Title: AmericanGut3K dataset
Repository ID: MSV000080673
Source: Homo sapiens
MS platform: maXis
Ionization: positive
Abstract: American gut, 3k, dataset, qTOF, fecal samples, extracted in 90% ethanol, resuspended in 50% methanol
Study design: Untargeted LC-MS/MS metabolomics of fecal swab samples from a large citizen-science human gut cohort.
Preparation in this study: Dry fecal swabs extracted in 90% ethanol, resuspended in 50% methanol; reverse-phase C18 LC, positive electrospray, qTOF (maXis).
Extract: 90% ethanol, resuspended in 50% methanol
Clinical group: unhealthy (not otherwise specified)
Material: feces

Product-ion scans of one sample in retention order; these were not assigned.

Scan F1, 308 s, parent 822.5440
Peak m/z  rel_int
89.0592  4
133.0838  6
171.1368  100
172.1401  7
490.2964  11
508.3032  7
526.3187  13
527.3231  8
805.5261  6
822.5454  63

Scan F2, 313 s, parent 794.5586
Peak m/z  rel_int
325.2522  20
353.2459  7
371.2570  50
372.2614  10
389.2676  31
390.2716  7
406.2948  45
407.2973  13
411.2497  100
412.2539  8

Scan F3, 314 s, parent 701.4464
Peak m/z  rel_int
325.2526  25
326.2573  8
335.2392  17
336.2419  7
353.2466  33
371.2571  63
372.2618  22
389.2689  100
390.2698  20
407.2775  6

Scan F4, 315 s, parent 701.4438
Peak m/z  rel_int
325.2513  32
335.2391  17
353.2465  38
371.2570  74
372.2651  13
389.2688  100
390.2698  32
406.2911  11
698.3060  15
699.3170  14

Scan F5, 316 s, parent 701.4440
Peak m/z  rel_int
325.2532  15
335.2365  20
336.2409  9
353.2485  30
354.2502  16
371.2574  39
389.2677  100
390.2727  28
406.3033  9
698.3090  19

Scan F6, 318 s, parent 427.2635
Peak m/z  rel_int
124.0162  4
211.2081  6
254.2488  14
285.2416  100
286.2461  21
365.2095  7
408.2501  18
409.2457  5
411.2881  8
427.2665  12

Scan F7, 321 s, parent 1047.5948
Peak m/z  rel_int
325.2521  27
326.2541  7
335.2397  6
353.2486  11
371.2603  43
372.2618  11
506.2878  7
524.2989  100
525.3041  36
526.3052  16

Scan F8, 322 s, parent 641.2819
Peak m/z  rel_int
171.1400  8
199.1488  20
259.1718  12
331.1960  8
521.2411  14
579.2762  16
580.2859  9
581.2579  21
639.2983  100
641.2778  87

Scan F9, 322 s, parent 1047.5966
Peak m/z  rel_int
307.2421  7
325.2525  24
326.2549  5
335.2363  8
353.2524  8
371.2573  44
372.2571  8
524.3008  100
525.3040  34
526.3107  7

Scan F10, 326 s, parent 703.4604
Peak m/z  rel_int
213.1630  7
215.1785  8
319.2419  8
337.2517  37
355.2621  100
356.2660  23
357.2789  47
358.2790  8
373.2732  88
374.2755  21

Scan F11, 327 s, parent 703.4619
Peak m/z  rel_int
133.1006  6
159.1178  7
213.1632  7
337.2506  36
338.2538  10
355.2628  100
356.2644  28
357.2759  21
373.2725  97
374.2779  22

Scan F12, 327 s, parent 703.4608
Peak m/z  rel_int
211.1447  5
213.1602  5
281.1896  5
337.2522  35
338.2554  6
355.2614  100
356.2644  23
357.2746  24
373.2731  95
374.2755  19

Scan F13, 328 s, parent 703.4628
Peak m/z  rel_int
225.1653  12
285.1851  8
319.2381  10
337.2516  34
338.2542  9
355.2611  100
356.2657  22
357.2795  15
373.2722  78
374.2756  24

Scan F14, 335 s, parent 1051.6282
Peak m/z  rel_int
337.2523  38
355.2605  20
490.2964  34
492.3107  47
508.3053  100
509.3127  34
510.3149  15
526.3162  82
527.3192  35
528.3336  40

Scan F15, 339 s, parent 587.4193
Peak m/z  rel_int
89.0590  5
133.0847  6
177.1105  2
199.1683  100
200.1713  11
569.3895  21
570.3933  7
587.4186  17

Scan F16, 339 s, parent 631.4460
Peak m/z  rel_int
89.0585  5
133.0847  6
177.1101  2
199.1683  100
200.1715  11
613.4157  9
614.4191  4
631.4453  12

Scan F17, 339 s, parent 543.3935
Peak m/z  rel_int
89.0587  5
133.0850  3
199.1683  100
200.1717  12
525.3625  14
526.3663  4
543.3919  7

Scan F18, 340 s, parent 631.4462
Peak m/z  rel_int
89.0586  5
133.0848  4
177.1107  3
199.1684  100
200.1721  13
613.4156  9
614.4236  4
631.4457  13

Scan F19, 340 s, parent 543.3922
Peak m/z  rel_int
89.0587  3
133.0851  5
199.1684  100
200.1721  12
525.3635  15
526.3659  5
543.3917  7

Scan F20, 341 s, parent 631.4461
Peak m/z  rel_int
89.0586  6
133.0853  6
177.1103  2
199.1684  100
200.1710  12
613.4143  12
614.4214  4
631.4453  14

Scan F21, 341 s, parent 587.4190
Peak m/z  rel_int
89.0583  4
133.0850  4
199.1682  100
200.1717  14
569.3900  12
570.3909  4
587.4168  10

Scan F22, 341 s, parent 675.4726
Peak m/z  rel_int
89.0585  4
133.0845  6
177.1102  3
199.1684  100
200.1720  14
657.4418  9
658.4425  3
675.4716  16

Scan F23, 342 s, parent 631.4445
Peak m/z  rel_int
89.0580  4
133.0841  7
177.1104  2
199.1686  100
200.1717  17
613.4161  9
614.4229  4
631.4442  12

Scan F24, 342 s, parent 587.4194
Peak m/z  rel_int
89.0589  4
133.0844  5
199.1682  100
200.1712  15
569.3893  13
570.3926  4
587.4207  10

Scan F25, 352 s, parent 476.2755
Peak m/z  rel_int
80.0533  11
89.0601  14
133.0875  12
177.1132  15
313.2771  16
339.2884  39
433.2331  60
434.2330  13
454.1660  12
476.2769  100

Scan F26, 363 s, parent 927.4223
Peak m/z  rel_int
135.1148  11
145.0989  11
169.1027  12
627.3157  16
865.4080  11
866.4247  14
867.4056  15
868.4078  14
925.4515  78
927.4293  100

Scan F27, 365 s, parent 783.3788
Peak m/z  rel_int
133.0850  13
423.2531  10
543.2919  13
721.3818  20
723.3511  32
724.3571  9
779.3764  11
781.3947  75
781.5188  9
783.3812  100

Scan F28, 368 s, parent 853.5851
Peak m/z  rel_int
133.0850  3
185.1256  3
407.2008  3
793.3541  4
827.4764  3
849.5622  4
850.0323  3
850.5432  7
851.4019  3
853.5892  100

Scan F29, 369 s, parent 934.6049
Peak m/z  rel_int
213.1631  7
227.1411  8
236.0919  10
319.2429  10
337.2495  27
490.2936  100
491.3002  31
492.3061  9
898.5842  7
934.6088  36

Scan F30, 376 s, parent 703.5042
Peak m/z  rel_int
89.0589  8
133.0851  9
177.1114  3
227.1998  100
228.2030  15
685.4735  6
686.4769  2
703.5052  16

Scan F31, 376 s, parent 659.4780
Peak m/z  rel_int
89.0586  6
133.0846  7
177.1109  3
227.1997  100
228.2036  16
463.2512  2
641.4474  8
642.4494  3
659.4765  14

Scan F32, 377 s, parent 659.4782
Peak m/z  rel_int
89.0589  7
133.0847  8
177.1115  4
221.1372  2
227.1998  100
228.2032  16
641.4476  13
642.4514  5
659.4783  24

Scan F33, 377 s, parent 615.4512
Peak m/z  rel_int
89.0585  5
133.0847  5
177.1113  3
227.1996  100
228.2029  16
597.4202  11
598.4261  4
615.4516  12

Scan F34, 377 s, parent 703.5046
Peak m/z  rel_int
89.0585  6
133.0849  9
177.1110  4
227.1997  100
228.2031  16
507.2787  2
685.4732  6
686.4769  2
703.5040  17

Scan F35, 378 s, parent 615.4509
Peak m/z  rel_int
89.0587  5
133.0846  7
177.1106  3
227.1998  100
228.2029  16
597.4211  16
598.4241  5
615.4504  19

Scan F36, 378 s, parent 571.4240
Peak m/z  rel_int
89.0584  4
133.0848  4
177.1112  3
227.1998  100
228.2028  16
553.3939  12
554.3978  4
571.4241  8

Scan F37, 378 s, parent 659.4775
Peak m/z  rel_int
89.0586  6
133.0845  7
177.1111  2
227.1996  100
228.2030  17
641.4477  8
642.4489  3
659.4771  15

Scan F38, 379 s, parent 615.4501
Peak m/z  rel_int
89.0587  5
133.0851  6
177.1113  2
227.1996  100
228.2032  15
597.4207  11
598.4245  4
615.4511  13

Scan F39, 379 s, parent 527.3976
Peak m/z  rel_int
89.0585  3
133.0852  4
227.1997  100
228.2031  15
509.3681  15
510.3697  4
527.3967  5

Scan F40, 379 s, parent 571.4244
Peak m/z  rel_int
89.0587  4
133.0849  5
227.1996  100
228.2028  17
553.3949  14
554.3964  4
571.4240  9

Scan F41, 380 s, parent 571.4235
Peak m/z  rel_int
89.0585  4
133.0851  4
177.1106  2
227.1999  100
228.2034  16
553.3950  15
554.3989  4
571.4247  9

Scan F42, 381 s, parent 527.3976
Peak m/z  rel_int
89.0588  4
133.0849  4
227.1996  100
228.2030  15
509.3677  17
510.3715  5
527.3981  4

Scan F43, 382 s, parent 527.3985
Peak m/z  rel_int
89.0588  3
133.0849  3
227.1994  100
228.2034  14
509.3685  15
510.3711  3
527.3964  5

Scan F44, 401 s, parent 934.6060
Peak m/z  rel_int
227.1409  13
319.2416  10
337.2544  36
355.2621  15
490.2952  100
491.3006  32
916.5967  15
931.5996  30
932.5938  13
934.6059  51

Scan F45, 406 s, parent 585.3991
Peak m/z  rel_int
89.0578  5
107.0842  6
227.1976  19
228.1998  10
255.2305  10
402.2705  5
522.3163  7
582.3329  43
583.3348  13
585.3971  100

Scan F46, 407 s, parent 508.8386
Peak m/z  rel_int
89.0583  18
117.0883  5
133.0838  9
177.1118  7
210.1140  5
227.1985  77
228.2042  10
255.2305  100
256.2360  23
507.2914  14

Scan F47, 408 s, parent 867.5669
Peak m/z  rel_int
89.0601  1
133.0858  1
255.2311  11
256.2355  7
639.3611  1
863.6152  5
864.6158  3
865.5555  1
865.6169  1
867.5685  100

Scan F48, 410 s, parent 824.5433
Peak m/z  rel_int
255.2303  3
256.2340  4
257.2384  1
595.3276  3
820.5964  3
821.5991  2
824.5442  100

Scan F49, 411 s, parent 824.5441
Peak m/z  rel_int
255.2307  3
256.2330  2
595.3307  3
820.5921  3
824.5441  100

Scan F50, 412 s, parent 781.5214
Peak m/z  rel_int
779.5137  100
781.5221  11

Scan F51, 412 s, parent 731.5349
Peak m/z  rel_int
89.0590  4
133.0847  5
177.1100  3
255.2308  100
256.2343  17
713.5059  10
714.5079  4
731.5348  30

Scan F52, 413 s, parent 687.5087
Peak m/z  rel_int
89.0587  6
133.0847  6
177.1109  2
255.2307  100
256.2347  17
669.4796  7
670.4821  2
687.5085  14

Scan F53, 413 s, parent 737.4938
Peak m/z  rel_int
735.4877  100
737.4940  10

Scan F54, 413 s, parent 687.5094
Peak m/z  rel_int
89.0587  5
133.0848  6
177.1114  2
255.2310  100
256.2344  17
463.2509  2
669.4790  12
670.4828  4
687.5087  25

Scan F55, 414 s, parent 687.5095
Peak m/z  rel_int
89.0586  5
133.0848  5
177.1113  2
255.2309  100
256.2344  17
669.4778  12
670.4820  5
687.5095  26

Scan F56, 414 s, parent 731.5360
Peak m/z  rel_int
89.0588  4
133.0852  6
255.2312  100
256.2340  17
257.2372  2
713.5058  6
731.5355  16

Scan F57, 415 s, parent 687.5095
Peak m/z  rel_int
89.0584  5
133.0851  5
255.2311  100
256.2345  18
669.4807  8
670.4807  3
687.5102  17

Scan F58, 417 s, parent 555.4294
Peak m/z  rel_int
89.0587  2
133.0841  2
255.2309  100
256.2349  17
537.3991  13
538.4035  4
555.4300  6

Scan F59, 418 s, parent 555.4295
Peak m/z  rel_int
89.0589  2
133.0849  3
255.2311  100
256.2346  18
537.4000  14
538.4034  5
555.4308  6

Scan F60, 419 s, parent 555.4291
Peak m/z  rel_int
89.0582  2
133.0854  3
255.2309  100
256.2339  14
537.3988  15
538.4022  4
555.4284  7
